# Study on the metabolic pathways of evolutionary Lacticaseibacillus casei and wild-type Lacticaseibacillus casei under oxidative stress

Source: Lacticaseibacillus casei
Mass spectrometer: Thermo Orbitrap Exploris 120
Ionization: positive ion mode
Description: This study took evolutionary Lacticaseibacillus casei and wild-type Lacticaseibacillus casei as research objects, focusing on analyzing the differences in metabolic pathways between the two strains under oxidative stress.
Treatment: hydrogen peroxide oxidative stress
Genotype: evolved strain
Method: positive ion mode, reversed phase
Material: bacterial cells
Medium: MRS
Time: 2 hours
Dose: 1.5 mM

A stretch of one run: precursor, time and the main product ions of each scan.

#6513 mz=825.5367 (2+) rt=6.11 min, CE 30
566.548	8
310.282	7
309.279	26
308.265	7
307.263	51
305.247	8
283.176	5
239.149	8
226.937	7
185.077	14
184.073	100
177.113	27
175.097	9
155.071	10

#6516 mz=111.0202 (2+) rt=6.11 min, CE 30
138.980	7
133.974	6
131.533	7
115.964	11
111.020	66
100.510	4
99.512	58
91.505	9
91.009	5
90.507	100
88.004	23
83.997	11
78.999	40
69.994	6

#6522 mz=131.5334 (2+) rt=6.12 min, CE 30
131.533	13
112.018	12
111.522	9
111.020	100
100.510	6
100.014	4
99.512	51
91.505	8
90.507	64
88.004	12
86.096	50
78.999	9

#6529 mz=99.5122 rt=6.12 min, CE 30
83.085	68
69.033	100
58.029	83

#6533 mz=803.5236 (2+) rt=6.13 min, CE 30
803.515	37
641.628	13
623.617	86
622.612	99
604.600	14
318.300	14
308.267	13
307.263	100
305.247	14
300.290	23
282.278	29
184.073	59
177.112	47
155.070	13

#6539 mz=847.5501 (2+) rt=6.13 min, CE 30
667.643	73
666.639	100
649.630	12
648.628	24
310.311	9
309.277	6
307.263	45
305.247	6
300.290	19
283.283	8
282.279	42
264.269	18
184.074	9
177.112	16

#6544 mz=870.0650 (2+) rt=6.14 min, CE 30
327.202	7
310.282	9
309.279	46
308.267	16
307.263	100
287.149	6
283.175	7
239.149	8
221.139	9
207.124	10
184.074	5
177.112	42
175.097	9
155.071	13

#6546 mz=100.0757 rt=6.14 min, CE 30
100.076	100
59.060	3

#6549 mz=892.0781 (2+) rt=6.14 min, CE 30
808.488	6
327.201	5
309.279	8
308.266	17
307.263	100
289.254	7
283.176	6
239.150	6
230.141	6
221.139	5
199.096	5
177.112	39
175.096	10
155.071	9

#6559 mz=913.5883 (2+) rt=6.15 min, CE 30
831.498	7
331.175	6
310.282	6
309.279	75
308.264	13
307.263	100
287.148	6
283.177	7
243.122	7
239.149	10
221.138	6
177.112	41
175.096	11
155.070	15

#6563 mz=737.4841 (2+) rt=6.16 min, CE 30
551.323	9
433.231	21
310.281	8
309.278	26
308.267	15
307.263	100
305.247	13
239.149	9
226.944	9
199.096	9
184.073	8
177.112	41
175.097	10
155.070	16

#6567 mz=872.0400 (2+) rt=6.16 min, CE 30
1549.943	36
1505.914	31
1463.814	29
1461.899	31
1420.789	45
1419.798	95
1417.867	27
613.342	34
569.315	52
525.288	48
481.262	54
437.236	33
309.279	100
307.263	92

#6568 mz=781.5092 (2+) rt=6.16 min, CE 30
608.394	10
552.335	12
551.327	10
309.279	28
308.267	15
307.263	100
283.176	12
239.149	10
221.139	7
199.096	7
195.123	8
177.112	38
175.097	10
155.070	13

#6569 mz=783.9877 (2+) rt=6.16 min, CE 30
1373.840	13
1329.808	10
1287.719	12
1244.690	18
1243.686	42
525.288	15
481.261	17
437.236	14
393.209	10
349.182	9
309.279	100
307.263	26
184.073	34
177.112	10

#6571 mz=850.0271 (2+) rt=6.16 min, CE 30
1549.940	24
1505.916	36
1461.895	35
1419.798	29
1417.864	30
1376.762	48
1375.767	100
613.340	26
569.313	42
525.288	55
481.262	46
437.236	35
393.210	27
307.263	87

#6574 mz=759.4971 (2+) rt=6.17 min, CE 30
604.537	5
603.537	4
339.290	12
314.277	12
313.273	44
311.294	5
308.267	6
307.263	51
305.247	4
195.123	4
184.073	100
177.112	22
175.097	5
155.071	6

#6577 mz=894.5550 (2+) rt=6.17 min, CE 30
1594.961	25
1549.948	31
1507.854	26
1505.915	26
1464.823	61
1463.820	100
1461.891	24
613.339	32
569.315	45
525.288	56
481.262	47
437.235	37
393.209	26
307.263	97

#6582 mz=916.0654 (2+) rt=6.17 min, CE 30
1637.989	34
1593.977	30
1549.948	28
1508.856	54
1507.844	87
1505.918	24
613.340	35
569.314	47
525.289	49
481.261	31
437.235	29
309.279	55
307.263	100
177.112	26

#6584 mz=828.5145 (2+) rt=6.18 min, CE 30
1461.893	18
1417.863	21
1375.775	24
1373.835	16
1332.740	38
1331.740	63
828.511	43
569.315	25
525.289	33
481.262	36
437.235	23
393.209	22
309.279	100
307.263	53

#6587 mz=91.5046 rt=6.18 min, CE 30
83.438	58
81.824	69
74.858	61
54.506	57
50.450	65
46.360	67
45.053	97
44.112	71
44.049	100

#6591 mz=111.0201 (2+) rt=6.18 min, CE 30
138.980	8
133.975	6
131.533	6
115.964	12
111.020	66
100.510	5
99.512	57
91.505	10
91.008	5
90.507	100
88.004	25
83.997	11
78.999	40
69.994	5

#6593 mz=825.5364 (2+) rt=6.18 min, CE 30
351.289	5
310.283	6
309.278	34
308.266	12
307.263	100
283.176	7
243.123	5
239.149	7
221.138	5
185.077	10
184.073	64
177.112	40
175.097	9
155.070	11

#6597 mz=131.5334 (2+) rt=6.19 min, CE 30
131.533	14
112.018	11
111.522	9
111.020	100
100.510	6
100.014	3
99.512	49
91.505	7
90.507	58
88.004	10
86.096	46
78.999	8

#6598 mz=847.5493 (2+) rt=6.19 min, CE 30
668.646	27
667.643	52
666.639	9
649.630	12
309.277	12
308.266	34
307.263	100
283.283	12
283.175	8
282.279	16
186.058	11
184.073	11
177.112	39
155.070	11

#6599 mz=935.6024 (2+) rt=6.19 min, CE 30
854.011	8
853.513	15
853.017	6
852.519	5
327.202	5
309.278	6
308.267	14
307.263	100
289.254	5
283.175	7
221.138	5
177.112	29
175.097	7
155.070	6

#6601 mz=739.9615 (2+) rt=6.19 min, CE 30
1285.787	8
1241.757	9
1199.659	15
1156.637	12
1155.634	30
525.289	8
481.262	11
437.236	11
433.232	9
393.209	7
311.295	8
309.279	79
307.263	19
306.279	100

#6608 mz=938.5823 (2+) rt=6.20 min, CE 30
1683.029	21
1637.990	21
1595.922	24
1594.973	23
1553.876	25
1552.872	67
1551.875	100
613.340	33
569.313	47
525.287	46
481.262	45
437.235	30
393.209	27
307.263	98

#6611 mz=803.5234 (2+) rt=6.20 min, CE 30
623.616	41
622.613	58
318.301	9
308.267	14
307.263	100
300.289	14
283.176	8
282.279	16
264.269	9
239.149	10
184.073	22
177.112	30
175.096	8
155.071	8

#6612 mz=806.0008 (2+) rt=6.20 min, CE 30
1461.895	19
1417.869	31
1373.839	30
1332.743	19
1331.739	36
1288.716	47
1287.713	100
569.313	25
525.288	40
481.261	45
437.236	34
393.210	22
307.263	75
184.073	31

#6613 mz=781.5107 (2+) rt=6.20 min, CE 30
552.327	8
331.176	6
309.278	25
308.266	13
307.263	100
283.174	9
243.122	7
239.149	14
221.138	6
199.097	7
195.122	9
177.112	39
175.097	7
155.070	11
